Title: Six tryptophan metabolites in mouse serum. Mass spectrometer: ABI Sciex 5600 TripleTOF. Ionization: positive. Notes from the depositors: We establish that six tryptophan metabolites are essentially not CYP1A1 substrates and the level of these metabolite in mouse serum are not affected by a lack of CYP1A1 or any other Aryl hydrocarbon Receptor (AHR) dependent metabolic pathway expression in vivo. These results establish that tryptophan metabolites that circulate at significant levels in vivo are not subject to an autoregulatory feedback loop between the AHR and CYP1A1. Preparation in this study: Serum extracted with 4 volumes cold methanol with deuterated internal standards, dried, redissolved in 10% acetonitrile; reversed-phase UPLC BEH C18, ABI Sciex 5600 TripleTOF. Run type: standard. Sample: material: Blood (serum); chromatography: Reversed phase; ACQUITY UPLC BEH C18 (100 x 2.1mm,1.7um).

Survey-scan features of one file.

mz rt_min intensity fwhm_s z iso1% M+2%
273.891 1.86 5.3e1 28 - - -
95.016 1.86 5.0e1 28 - - -
97.968 1.90 6.3e2 78 - - -
192.996 1.90 2.2e2 8 - - -
265.959 1.90 2.1e2 8 - - -
134.992 1.90 1.9e2 8 - - -
270.938 1.90 1.3e2 8 - - -
310.851 1.90 5.6e1 44 - - -
131.118 1.90 4.0e1 21 - - -
372.317 1.90 2.6e1 18 - - -
160.075 1.94 2.0e2 10 - - -
304.891 1.94 6.5e1 78 - - -
273.169 1.94 5.4e1 36 - - -
135.945 1.94 4.8e1 31 - - -
110.060 1.94 3.4e1 21 - - -
156.964 1.99 2.0e2 57 - - -
55.934 1.99 1.9e2 135 - - -
189.102 1.99 1.5e2 10 - - -
140.961 1.99 6.4e1 67 - - -
53.939 1.99 5.7e1 36 - - -
355.110 1.99 4.9e1 18 - - -
172.978 1.99 4.1e1 13 - - -
286.876 1.99 4.0e1 23 - - -
176.985 2.03 1.2e2 39 - - -
245.895 2.03 6.0e1 16 - - -
237.866 2.03 3.6e1 21 - - -
351.099 2.03 3.1e1 16 - - -
445.120 2.07 1.1e2 44 - - -
341.094 2.07 9.8e1 23 - - -
385.318 2.07 8.7e1 26 - - -
205.085 2.07 7.8e1 31 - - -
372.100 2.07 7.1e1 26 - - -
223.910 2.07 6.4e1 44 - - -
221.154 2.07 4.0e1 26 - - -
241.251 2.07 3.6e1 23 - - -
116.972 2.07 3.2e1 34 - - -
392.288 2.12 2.1e2 21 - - -
371.102 2.12 1.9e2 49 - - -
336.131 2.12 1.8e2 16 - - -
301.163 2.12 1.3e2 18 - - -
131.967 2.12 1.2e2 47 - - -
155.002 2.12 1.2e2 16 - - -
213.923 2.12 8.1e1 47 - - -
150.930 2.12 7.6e1 16 - - -
159.115 2.12 7.0e1 28 - - -
123.054 2.12 6.9e1 60 - - -
139.113 2.12 4.9e1 18 - - -
138.971 2.12 4.9e1 57 - - -
298.241 2.12 4.8e1 21 - - -
143.081 2.12 4.6e1 21 - - -
310.113 2.16 8.9e1 31 - - -
69.012 2.16 5.4e1 26 - - -
144.958 2.16 4.8e1 26 - - -
199.170 2.16 4.4e1 39 - - -
263.863 2.16 3.4e1 16 - - -
241.882 2.20 9.1e1 23 - - -
137.963 2.20 6.6e1 31 - - -
273.145 2.20 5.5e1 21 - - -
186.980 2.20 5.3e1 47 - - -
154.087 2.20 3.3e1 28 - - -
275.888 2.25 1.7e2 36 - - -
87.944 2.25 1.4e2 18 - - -
303.881 2.25 1.2e2 31 - - -
363.078 2.25 9.9e1 10 - - -
219.900 2.25 7.7e1 23 - - -
183.073 2.25 6.6e1 57 - - -
56.155 2.25 4.9e1 65 - - -
59.049 2.29 1.3e2 52 - - -
285.279 2.29 1.2e2 18 - - -
83.940 2.29 8.2e1 21 - - -
257.246 2.29 8.0e1 49 - - -
355.070 2.29 7.9e1 21 - - -
217.860 2.29 6.9e1 28 - - -
115.939 2.29 5.9e1 23 - - -
52.005 2.29 5.7e1 150 - - -
100.931 2.29 5.0e1 44 - - -
123.043 2.29 4.6e1 13 - - -
417.117 2.38 4.1e2 10 - - -
115.053 2.38 1.4e2 13 - - -
175.087 2.38 1.1e2 16 - - -
55.011 2.38 8.4e1 23 - - -
285.880 2.38 6.3e1 18 - - -
274.090 2.38 5.9e1 23 - - -
205.086 2.38 5.8e1 34 - - -
209.945 2.38 5.2e1 21 - - -
209.088 2.38 5.0e1 21 - - -
194.118 2.42 4.2e2 10 - - -
253.178 2.42 1.7e2 26 - - -
294.865 2.42 1.4e2 28 - - -
195.120 2.42 1.1e2 21 - - -
241.254 2.42 1.1e2 16 - - -
171.103 2.42 1.0e2 10 - - -
237.147 2.42 4.9e1 28 - - -
295.837 2.42 3.3e1 18 - - -
191.081 2.46 6.6e2 10 - - -
213.063 2.46 3.8e2 10 - - -
234.099 2.46 1.9e2 13 - - -
310.111 2.46 1.6e2 13 - - -
129.053 2.46 1.3e2 13 - - -
288.918 2.46 1.2e2 16 - - -
